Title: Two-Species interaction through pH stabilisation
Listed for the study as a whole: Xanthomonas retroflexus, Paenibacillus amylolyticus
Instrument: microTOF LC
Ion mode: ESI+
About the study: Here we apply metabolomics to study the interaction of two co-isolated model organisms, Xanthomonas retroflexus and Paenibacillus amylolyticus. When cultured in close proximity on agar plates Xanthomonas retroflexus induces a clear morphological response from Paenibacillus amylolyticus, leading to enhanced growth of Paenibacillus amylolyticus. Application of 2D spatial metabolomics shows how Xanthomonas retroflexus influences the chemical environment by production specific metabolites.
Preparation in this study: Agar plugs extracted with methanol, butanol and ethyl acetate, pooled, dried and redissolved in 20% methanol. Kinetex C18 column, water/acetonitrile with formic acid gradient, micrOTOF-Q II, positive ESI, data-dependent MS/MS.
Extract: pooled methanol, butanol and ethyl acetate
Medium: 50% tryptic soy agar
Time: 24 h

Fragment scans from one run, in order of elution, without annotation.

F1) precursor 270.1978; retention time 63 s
m/z:
98.0597 113.1077 138.1291 141.1035 166.1259 183.1511 184.1557 211.1466 212.1472 270.1966
abundance:
10 8 7 6 12 54 10 100 12 6

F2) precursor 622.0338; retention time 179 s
m/z:
269.9409 331.9572 393.9728 415.9725 455.9881 475.9947 477.9883 540.0073 558.0184 622.0320
abundance:
3 3 7 4 3 4 6 18 6 100

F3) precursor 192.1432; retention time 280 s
m/z:
91.0541 92.0569 118.0651 119.0512 120.0537
abundance:
100 7 8 76 6

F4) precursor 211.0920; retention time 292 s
m/z:
115.0549 140.0512 167.0632 168.0679 169.0768 170.0809 192.0697 193.0776 194.0809 211.0883
abundance:
8 9 15 11 66 7 13 100 15 64

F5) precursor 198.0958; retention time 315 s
m/z:
91.0539 109.0539 128.0616 152.0624 154.0668 155.0745 168.0826 170.0985 183.0694 198.0939
abundance:
15 55 25 14 73 49 25 23 17 100

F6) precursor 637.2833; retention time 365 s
m/z:
155.0113 229.0479 311.2606 312.2654 437.1922 438.1980
abundance:
12 6 100 18 12 4

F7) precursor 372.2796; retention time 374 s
m/z:
116.0717 140.0728 144.0664 145.0676 158.0822 268.2655 269.2668 326.2710 327.2744 372.2748
abundance:
31 4 100 9 10 34 6 50 15 8

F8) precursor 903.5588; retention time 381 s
m/z:
299.2617 311.2617 312.2646 462.2640
abundance:
11 100 16 4

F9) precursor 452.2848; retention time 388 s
m/z:
280.2658 311.2616 312.2650
abundance:
14 100 17

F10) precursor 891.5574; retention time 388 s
m/z:
280.2654 299.2603 300.2639 311.2602 312.2643 422.2679 434.2654 440.2786 452.2775 453.2805
abundance:
8 87 16 100 18 13 13 24 26 7

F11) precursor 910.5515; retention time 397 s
m/z:
268.2617 299.2597 300.2636 325.2758 326.2779 379.2223 422.2645 440.2772 441.2809 493.2524
abundance:
7 100 24 7 6 5 12 18 5 5

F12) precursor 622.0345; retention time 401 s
m/z:
331.9536 393.9686 413.9774 415.9710 455.9866 475.9942 477.9888 540.0076 558.0174 622.0308
abundance:
6 3 4 3 5 6 8 17 8 100

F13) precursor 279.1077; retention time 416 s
m/z:
152.0642 165.0720 167.0873 177.0719 178.0791 179.0851 194.0736 195.0806 205.0733 223.0768
abundance:
30 25 100 54 70 28 24 67 20 25

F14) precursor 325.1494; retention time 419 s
m/z:
167.0877 177.0729 178.0786 179.0866 195.0822 196.0861 205.0727 223.0767 224.0792 251.0751
abundance:
100 24 37 24 99 15 17 96 21 14

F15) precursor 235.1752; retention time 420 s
m/z:
107.0485 123.0463 135.0765 149.0978 163.0803 179.1078 180.1066 219.1387
abundance:
9 10 5 4 4 100 14 12

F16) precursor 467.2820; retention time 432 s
m/z:
271.2665 296.2965 313.2769 325.2698 327.2906 328.2937 385.2862
abundance:
6 5 10 10 100 13 5

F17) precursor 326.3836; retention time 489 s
m/z:
186.2240 326.3798
abundance:
15 100

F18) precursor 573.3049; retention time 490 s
m/z:
139.0842 267.1423 332.0821 333.0879 443.2402 573.2971
abundance:
5 5 8 6 6 100

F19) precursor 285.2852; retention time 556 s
m/z:
106.0653 134.0973 135.1010 210.1296 211.1350 212.1411 282.2234 283.2270
abundance:
5 80 32 12 26 9 73 100

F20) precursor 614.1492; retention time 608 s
m/z:
223.0654 225.0461 267.0007 285.0109 286.0113 299.0617 355.0692 356.0710 357.0685 359.0301
abundance:
36 42 31 64 21 31 100 36 31 30

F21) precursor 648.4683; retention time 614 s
m/z:
109.1013 123.1171 211.2056 223.2057 237.2213 266.2468 299.2597 507.4406 508.4448 509.4507
abundance:
7 3 5 4 4 3 4 100 35 14

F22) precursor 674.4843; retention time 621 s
m/z:
121.1029 237.2207 266.2487 280.2642 297.2442 311.2604 533.4547 534.4604 535.4678 536.4720
abundance:
7 9 7 9 9 7 100 34 38 7

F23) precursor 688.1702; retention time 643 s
m/z:
223.0661 225.0457 267.0009 281.0544 285.0117 299.0634 341.0208 355.0721 356.0710 359.0291
abundance:
67 66 43 37 81 76 42 99 41 100

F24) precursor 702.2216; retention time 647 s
m/z:
223.0667 225.0471 281.0530 285.0116 299.0647 341.0192 355.0710 356.0718 357.0689 359.0292
abundance:
40 26 21 34 47 20 100 28 18 47

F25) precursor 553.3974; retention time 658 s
m/z:
207.0345 223.0656 225.0442 267.0050 281.0552 285.0106 299.0654 355.0704 369.2067 551.3702
abundance:
24 52 100 25 57 47 91 40 22 67

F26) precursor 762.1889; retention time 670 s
m/z:
223.0653 225.0449 299.0633 355.0710 400.9860 415.0339 418.9964 419.9943 475.0026 489.0543
abundance:
44 42 63 100 81 51 92 39 48 48

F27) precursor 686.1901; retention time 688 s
m/z:
223.0649 225.0454 281.0529 285.0107 299.0626 300.0628 355.0695 356.0707 357.0681 359.0295
abundance:
63 35 37 22 63 18 100 28 16 18

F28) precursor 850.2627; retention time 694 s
m/z:
223.0645 281.0523 285.0110 299.0626 355.0692 356.0699 357.0684 359.0269 371.1008 429.0868
abundance:
20 13 17 28 100 28 15 30 14 15

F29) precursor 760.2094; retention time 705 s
m/z:
223.0658 225.0458 281.0535 285.0117 299.0632 300.0640 355.0703 356.0712 357.0699 359.0285
abundance:
52 36 32 24 63 18 100 31 16 23

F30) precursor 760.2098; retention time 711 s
m/z:
223.0655 225.0466 267.0007 281.0542 285.0117 299.0638 300.0641 355.0701 356.0710 357.0688
abundance:
49 22 13 29 22 54 16 100 29 17

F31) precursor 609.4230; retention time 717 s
m/z:
334.2161 335.2230 369.2081 609.4146
abundance:
7 3 4 100

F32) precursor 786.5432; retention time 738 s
m/z:
123.0934 124.0886 125.0868 439.2022 495.2668 496.2698 551.3295 552.3356 607.3909 608.3944
abundance:
17 100 8 13 33 11 33 9 20 9

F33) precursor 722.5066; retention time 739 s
m/z:
383.1407 439.2037 440.2084 495.2657 496.2687 551.3270 552.3312 607.3925 608.3957 685.4354
abundance:
15 52 15 100 39 93 27 54 27 53

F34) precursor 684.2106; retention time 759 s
m/z:
221.0845 225.0436 239.0964 285.0114 299.0626 341.0187 355.0712 359.0293 360.0299 429.0891
abundance:
27 39 41 22 23 43 54 100 28 33
